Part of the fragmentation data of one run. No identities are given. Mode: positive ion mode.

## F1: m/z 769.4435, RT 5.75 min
{{762.411, 99}, {608.314, 144}, {607.314, 399}, {535.294, 133}, {534.294, 850}, {517.267, 195}, {490.219, 105}, {475.224, 123}, {437.236, 279}, {398.295, 131}, {390.180, 156}, {389.172, 226}, {355.351, 105}, {310.181, 124}, {309.181, 924}, {292.137, 98}, {264.138, 130}, {227.120, 130}, {226.118, 999}, {198.124, 126}, {146.116, 358}, {136.075, 637}}

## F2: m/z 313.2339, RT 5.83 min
{{313.233, 999}, {297.298, 71}, {296.298, 279}, {269.186, 81}, {227.145, 148}, {225.188, 80}, {213.125, 291}, {212.205, 76}, {209.136, 145}, {203.044, 66}, {199.109, 310}, {197.101, 67}, {191.078, 73}, {188.113, 152}, {187.112, 747}, {184.113, 80}, {171.084, 182}, {163.144, 87}, {157.061, 85}, {133.100, 77}, {107.082, 70}, {105.070, 81}}

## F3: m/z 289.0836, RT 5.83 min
{{273.128, 158}, {261.126, 91}, {258.072, 60}, {249.186, 999}, {242.247, 80}, {236.102, 65}, {233.163, 76}, {231.069, 87}, {229.136, 70}, {229.073, 71}, {217.032, 77}, {215.081, 78}, {214.870, 61}, {205.121, 68}, {203.113, 62}, {199.094, 58}, {194.156, 112}, {183.122, 60}, {175.121, 100}, {139.000, 76}, {135.119, 81}, {135.092, 56}}

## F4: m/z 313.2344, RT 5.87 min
{{313.236, 999}, {311.191, 54}, {297.140, 48}, {279.007, 48}, {251.901, 52}, {235.092, 53}, {232.131, 78}, {227.022, 81}, {212.098, 92}, {203.141, 57}, {202.075, 173}, {201.041, 65}, {200.090, 73}, {195.096, 80}, {193.096, 57}, {193.038, 64}, {187.037, 76}, {183.123, 53}, {177.125, 53}, {177.067, 61}, {152.095, 62}, {105.069, 80}}

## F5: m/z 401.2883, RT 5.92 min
{{401.288, 999}, {345.138, 59}, {331.085, 37}, {329.956, 42}, {312.941, 47}, {288.930, 41}, {228.099, 51}, {219.134, 38}, {212.121, 45}, {201.055, 37}, {200.979, 40}, {183.142, 44}, {175.112, 76}, {146.107, 34}, {144.078, 351}, {133.968, 43}, {120.083, 58}, {117.960, 52}, {115.959, 110}, {113.958, 36}, {109.098, 44}, {99.081, 53}}

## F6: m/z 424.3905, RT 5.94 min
{{424.389, 999}, {381.364, 132}, {381.207, 51}, {380.362, 370}, {379.062, 39}, {354.353, 43}, {318.252, 39}, {310.311, 170}, {303.093, 44}, {296.295, 108}, {265.270, 43}, {225.059, 43}, {189.162, 55}, {185.126, 66}, {171.132, 60}, {160.078, 39}, {152.068, 38}, {142.946, 43}, {131.085, 46}, {129.101, 83}, {100.079, 44}, {100.052, 46}}

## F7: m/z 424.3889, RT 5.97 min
{{424.388, 999}, {389.101, 62}, {381.363, 77}, {380.367, 520}, {341.168, 115}, {313.062, 69}, {310.303, 71}, {302.154, 61}, {297.137, 67}, {296.291, 157}, {275.146, 62}, {238.167, 62}, {233.085, 61}, {218.076, 62}, {203.122, 69}, {181.130, 75}, {173.016, 57}, {155.080, 76}, {144.083, 113}, {133.066, 61}, {129.104, 178}, {105.072, 74}}

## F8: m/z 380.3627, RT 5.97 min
{{380.364, 999}, {364.337, 79}, {322.313, 108}, {296.294, 157}, {295.136, 53}, {284.294, 65}, {282.278, 83}, {274.072, 67}, {271.092, 63}, {250.084, 67}, {249.108, 57}, {242.254, 55}, {236.170, 60}, {195.126, 53}, {187.078, 48}, {181.073, 55}, {171.028, 54}, {156.089, 57}, {147.047, 130}, {137.137, 61}, {103.051, 49}, {100.093, 69}}

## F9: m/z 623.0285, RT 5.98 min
{{623.036, 966}, {559.025, 53}, {558.021, 285}, {541.012, 142}, {540.012, 999}, {477.993, 389}, {476.000, 230}, {457.993, 49}, {455.992, 172}, {416.958, 37}, {415.977, 146}, {413.979, 140}, {393.975, 204}, {373.971, 39}, {353.956, 36}, {351.960, 80}, {331.955, 97}, {291.936, 36}, {290.928, 43}, {289.950, 58}, {287.950, 60}, {269.940, 52}}

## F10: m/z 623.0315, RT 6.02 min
{{623.030, 704}, {559.019, 43}, {558.018, 308}, {541.009, 124}, {540.005, 999}, {478.989, 54}, {477.989, 368}, {475.993, 230}, {457.983, 73}, {455.988, 211}, {415.972, 155}, {413.977, 144}, {395.966, 44}, {393.971, 262}, {351.960, 96}, {331.954, 113}, {291.938, 52}, {289.943, 59}, {287.948, 58}, {269.938, 47}, {248.979, 41}, {245.938, 45}}

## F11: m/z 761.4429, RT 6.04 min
{{759.269, 98}, {608.317, 159}, {607.304, 274}, {590.323, 77}, {579.310, 79}, {535.300, 174}, {534.295, 635}, {518.261, 101}, {517.266, 276}, {437.232, 83}, {389.183, 167}, {383.300, 75}, {310.185, 210}, {309.180, 614}, {265.117, 78}, {227.117, 182}, {226.117, 999}, {146.119, 439}, {137.072, 85}, {136.075, 506}, {115.084, 93}, {102.051, 89}}

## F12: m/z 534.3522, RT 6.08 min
{{534.354, 999}, {504.167, 11}, {463.081, 11}, {421.276, 17}, {420.267, 43}, {392.372, 12}, {392.275, 18}, {392.211, 25}, {372.163, 11}, {331.204, 12}, {324.107, 11}, {309.133, 22}, {308.123, 121}, {290.167, 16}, {290.112, 22}, {266.110, 14}, {152.034, 15}, {144.046, 13}, {138.072, 16}, {137.068, 232}, {128.037, 15}, {117.069, 15}}

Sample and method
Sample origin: Actinomycetes
Title: T ISH SEVEN STRAIN MODELLING
